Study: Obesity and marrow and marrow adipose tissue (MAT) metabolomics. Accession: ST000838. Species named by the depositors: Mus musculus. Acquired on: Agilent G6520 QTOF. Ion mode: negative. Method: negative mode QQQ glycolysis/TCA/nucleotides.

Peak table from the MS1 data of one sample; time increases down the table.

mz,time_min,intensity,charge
543.291,21.33,7.3e2,-
130.993,21.33,6.9e2,-
119.017,21.35,9.8e2,-
194.908,21.35,8.6e2,-
546.315,21.37,9.6e2,-
458.222,21.37,7.1e2,-
367.067,21.37,6.9e2,-
291.098,21.37,6.7e2,-
426.026,21.38,8.7e2,-
445.250,21.38,8.3e2,-
465.268,21.38,7.1e2,-
476.324,21.38,7.0e2,-
270.901,21.40,1.2e3,-
516.287,21.40,1.1e3,-
544.303,21.42,9.8e2,-
364.241,21.42,7.6e2,-
673.345,21.43,1.1e3,1
435.282,21.43,9.2e2,-
418.227,21.45,1.2e3,-
341.036,21.45,1.1e3,-
367.891,21.45,8.6e2,-
528.287,21.45,8.3e2,-
475.272,21.45,7.2e2,-
499.283,21.47,1.1e3,-
485.269,21.47,1.0e3,-
270.937,21.47,8.8e2,-
368.889,21.47,7.9e2,-
727.365,21.48,9.1e2,-
177.039,21.48,7.0e2,-
637.343,21.50,9.9e2,-
459.305,21.50,7.9e2,-
173.074,21.50,7.0e2,-
389.126,21.51,9.2e2,-
419.280,21.51,8.3e2,-
356.997,21.51,8.0e2,-
506.292,21.51,7.5e2,-
230.920,21.51,7.2e2,-
209.065,21.53,1.1e3,-
527.281,21.53,9.1e2,-
390.130,21.53,8.3e2,-
289.098,21.53,8.1e2,-
275.104,21.53,7.9e2,-
331.104,21.55,1.2e3,-
261.061,21.55,9.1e2,-
435.291,21.55,8.5e2,-
334.143,21.55,7.4e2,-
415.184,21.55,6.9e2,-
543.296,21.56,7.1e2,-
287.066,21.56,7.0e2,-
250.980,21.58,1.2e3,-
445.240,21.58,1.1e3,-
371.873,21.58,9.6e2,-
565.268,21.58,7.7e2,-
119.018,21.60,1.2e3,-
458.229,21.60,7.4e2,-
471.263,21.61,8.5e2,-
579.327,21.63,8.8e2,-
697.357,21.63,8.0e2,-
450.316,21.63,7.4e2,-
177.039,21.63,7.3e2,-
431.183,21.63,6.7e2,-
697.351,21.65,8.7e2,1
514.296,21.65,8.4e2,-
177.044,21.65,8.2e2,-
196.995,21.65,7.5e2,-
197.036,21.65,7.3e2,-
193.055,21.65,7.2e2,-
474.257,21.66,9.9e2,-
304.065,21.66,9.7e2,-
248.045,21.66,8.5e2,-
195.034,21.66,7.8e2,-
420.227,21.66,7.7e2,-
474.263,21.68,1.0e3,-
419.277,21.68,7.5e2,-
288.070,21.70,9.5e2,-
259.818,21.70,6.9e2,-
261.059,21.71,1.1e3,-
506.296,21.71,7.8e2,-
476.333,21.71,6.7e2,-
663.348,21.73,9.2e2,-
699.354,21.73,7.6e2,-
447.268,21.75,9.3e2,-
317.092,21.75,8.7e2,-
458.224,21.75,7.5e2,-
329.928,21.76,1.0e3,-
177.042,21.76,7.8e2,-
430.838,21.76,7.7e2,-
445.238,21.78,1.0e3,-
253.016,21.80,1.2e3,-
209.066,21.80,1.0e3,-
287.063,21.80,7.6e2,-
194.909,21.80,7.0e2,-
345.008,21.81,1.2e3,-
294.894,21.81,1.1e3,-
275.222,21.81,8.5e2,-
119.015,21.83,9.4e2,-
221.844,21.83,9.0e2,-
531.304,21.83,8.5e2,-
389.123,21.83,8.0e2,-
332.140,21.85,8.0e2,-
270.901,21.86,9.6e2,-
447.274,21.86,9.0e2,-
500.272,21.86,8.6e2,-
681.350,21.86,6.9e2,-
390.255,21.88,1.2e3,-
681.362,21.88,6.8e2,-
636.364,21.90,7.8e2,-
208.073,21.90,7.6e2,-
404.996,21.90,6.9e2,-
250.979,21.91,1.3e3,-
233.062,21.91,1.1e3,-
317.097,21.91,8.2e2,-
352.861,21.93,1.1e3,1
531.310,21.93,1.0e3,-
275.106,21.93,7.2e2,-
419.216,21.95,1.1e3,-
475.278,21.95,9.2e2,-
309.104,21.96,1.1e3,-
459.306,21.96,7.0e2,-
199.808,21.98,9.9e2,-
579.332,21.98,9.8e2,-
474.254,21.98,8.0e2,-
664.345,22.00,7.8e2,-
637.342,22.01,9.2e2,-
514.292,22.01,8.6e2,-
476.326,22.01,8.0e2,-
119.018,22.03,1.1e3,-
699.361,22.03,8.7e2,-
294.891,22.05,1.3e3,-
253.017,22.05,1.2e3,-
516.290,22.05,8.3e2,-
460.242,22.05,7.6e2,-
545.302,22.05,6.9e2,-
432.269,22.05,6.8e2,-
419.277,22.05,6.7e2,-
435.287,22.08,9.6e2,-
368.884,22.08,6.9e2,-
389.127,22.10,8.3e2,-
420.226,22.10,7.3e2,-
434.300,22.11,1.3e3,-
697.357,22.14,8.0e2,-
458.221,22.14,7.9e2,-
168.992,22.14,6.7e2,-
472.250,22.16,9.6e2,-
506.298,22.16,8.2e2,-
260.920,22.18,1.1e3,-
276.054,22.18,8.8e2,-
445.241,22.18,7.8e2,-
450.315,22.18,6.7e2,-
348.882,22.19,1.1e3,-
209.066,22.19,9.7e2,-
287.068,22.19,8.2e2,-
404.997,22.19,7.5e2,-
565.272,22.19,7.1e2,-
531.304,22.21,1.1e3,-
442.018,22.23,8.7e2,1
230.919,22.23,8.4e2,-
371.873,22.26,8.4e2,-
500.269,22.26,7.4e2,-
174.062,22.26,6.8e2,-
368.888,22.28,9.2e2,-
315.907,22.28,7.5e2,-
177.041,22.29,9.0e2,-
546.318,22.29,8.8e2,-
637.347,22.29,8.3e2,-
420.226,22.29,6.9e2,-
389.121,22.31,8.1e2,-
291.100,22.31,7.4e2,-
502.270,22.33,9.9e2,-
289.096,22.33,8.9e2,-
304.067,22.33,8.3e2,-
464.272,22.34,1.1e3,-
233.063,22.34,1.0e3,-
514.295,22.34,7.2e2,-
416.272,22.36,9.8e2,-
485.269,22.36,8.9e2,-
358.164,22.36,7.0e2,-
329.096,22.38,1.2e3,-
449.296,22.39,1.1e3,-
316.066,22.41,1.2e3,-
329.925,22.41,1.0e3,-
460.236,22.41,8.9e2,-
270.902,22.43,9.2e2,-
219.848,22.43,9.1e2,-
276.056,22.43,8.0e2,-
408.289,22.44,7.8e2,-
661.375,22.44,7.6e2,-
477.269,22.46,1.2e3,-
168.990,22.46,1.0e3,-
476.341,22.46,9.6e2,2
287.062,22.46,6.8e2,-
238.977,22.46,6.7e2,-
261.057,22.51,8.9e2,-
506.303,22.51,7.4e2,-
418.233,22.53,1.0e3,-
699.356,22.53,7.1e2,-
479.287,22.54,7.7e2,-
430.837,22.56,8.3e2,-
380.906,22.56,7.2e2,-
390.257,22.58,1.1e3,-
